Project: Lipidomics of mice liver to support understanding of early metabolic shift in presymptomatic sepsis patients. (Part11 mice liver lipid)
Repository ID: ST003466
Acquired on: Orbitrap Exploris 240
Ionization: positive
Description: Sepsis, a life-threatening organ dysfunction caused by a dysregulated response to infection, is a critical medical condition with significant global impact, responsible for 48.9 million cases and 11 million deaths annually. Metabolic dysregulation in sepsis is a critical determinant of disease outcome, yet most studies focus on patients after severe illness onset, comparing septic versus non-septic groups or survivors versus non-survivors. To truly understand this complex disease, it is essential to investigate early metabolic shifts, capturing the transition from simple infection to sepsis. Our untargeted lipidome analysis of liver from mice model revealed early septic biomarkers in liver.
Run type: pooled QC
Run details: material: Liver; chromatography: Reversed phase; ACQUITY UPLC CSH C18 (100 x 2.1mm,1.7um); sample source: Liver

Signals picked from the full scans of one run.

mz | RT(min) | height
552.507 | 13.65 | 1.1e6
1117.231 | 13.65 | 8.9e5
929.221 | 13.65 | 8.5e5
1301.340 | 13.65 | 6.3e5
739.551 | 13.65 | 5.0e5
1177.293 | 13.67 | 1.9e6
1179.288 | 13.67 | 1.6e6
1155.186 | 13.67 | 1.1e6
1225.326 | 13.67 | 4.4e5
1272.238 | 13.67 | 4.3e5
624.236 | 13.67 | 4.2e5
816.647 | 13.68 | 3.2e6
1085.344 | 13.68 | 9.8e5
1186.019 | 13.68 | 9.3e5
1084.344 | 13.68 | 8.9e5
1326.312 | 13.68 | 4.1e5
1266.262 | 13.69 | 7.4e5
842.663 | 13.69 | 7.3e5
668.617 | 13.69 | 5.4e5
1118.346 | 13.69 | 5.0e5
1226.249 | 13.69 | 4.2e5
565.567 | 13.69 | 3.4e5
1442.256 | 13.70 | 4.8e6
1268.257 | 13.70 | 1.3e6
1429.238 | 13.70 | 9.2e5
313.274 | 13.70 | 7.4e5
1324.316 | 13.70 | 4.5e5
782.608 | 13.70 | 4.2e5
1212.034 | 13.71 | 3.1e6
680.480 | 13.71 | 1.9e6
654.603 | 13.71 | 1.6e6
1414.221 | 13.71 | 1.4e6
577.519 | 13.71 | 1.2e6
641.590 | 13.71 | 9.7e5
595.530 | 13.71 | 8.9e5
1409.121 | 13.71 | 5.4e5
679.482 | 13.71 | 4.8e5
702.214 | 13.71 | 4.3e5
683.501 | 13.72 | 4.6e6
663.454 | 13.72 | 3.4e6
690.603 | 13.72 | 2.5e6
704.618 | 13.72 | 1.8e6
1076.303 | 13.72 | 1.4e6
709.515 | 13.72 | 1.0e6
1262.050 | 13.72 | 9.9e5
1044.222 | 13.72 | 5.9e5
950.325 | 13.73 | 3.1e6
1324.173 | 13.73 | 2.6e6
978.354 | 13.73 | 1.3e6
965.341 | 13.73 | 1.2e6
964.337 | 13.73 | 1.1e6
723.531 | 13.73 | 8.1e5
389.397 | 13.73 | 6.7e5
688.586 | 13.73 | 6.4e5
1317.075 | 13.73 | 5.4e5
892.678 | 13.73 | 4.7e5
765.576 | 13.73 | 4.2e5
304.300 | 13.73 | 4.0e5
1338.189 | 13.74 | 1.8e6
1303.110 | 13.74 | 7.9e5
1043.226 | 13.74 | 5.5e5
759.569 | 13.74 | 3.3e5
1446.159 | 13.75 | 2.7e6
908.279 | 13.75 | 2.3e6
1208.283 | 13.75 | 1.8e6
1206.295 | 13.75 | 9.7e5
693.567 | 13.75 | 8.4e5
1189.351 | 13.75 | 8.0e5
1045.220 | 13.75 | 4.6e5
889.233 | 13.76 | 4.6e6
659.501 | 13.76 | 4.3e6
890.234 | 13.76 | 4.1e6
930.218 | 13.76 | 3.4e6
931.221 | 13.76 | 3.3e6
945.199 | 13.76 | 3.3e6
929.223 | 13.76 | 3.3e6
666.604 | 13.76 | 1.7e6
1177.291 | 13.76 | 1.5e6
817.193 | 13.76 | 1.4e6
603.534 | 13.76 | 1.1e6
680.619 | 13.76 | 1.1e6
339.289 | 13.76 | 9.9e5
1264.066 | 13.76 | 9.7e5
621.546 | 13.76 | 7.2e5
711.516 | 13.76 | 5.2e5
938.287 | 13.76 | 5.0e5
866.663 | 13.76 | 4.8e5
848.272 | 13.76 | 4.4e5
773.484 | 13.76 | 4.3e5
1213.272 | 13.76 | 4.2e5
710.518 | 13.76 | 3.9e5
1401.304 | 13.76 | 3.7e5
1132.273 | 13.77 | 3.5e6
1024.219 | 13.77 | 1.3e6
1023.219 | 13.77 | 1.1e6
951.281 | 13.77 | 9.3e5
1001.287 | 13.77 | 7.6e5
950.282 | 13.77 | 6.7e5
1158.182 | 13.77 | 5.2e5
1474.188 | 13.77 | 3.8e5
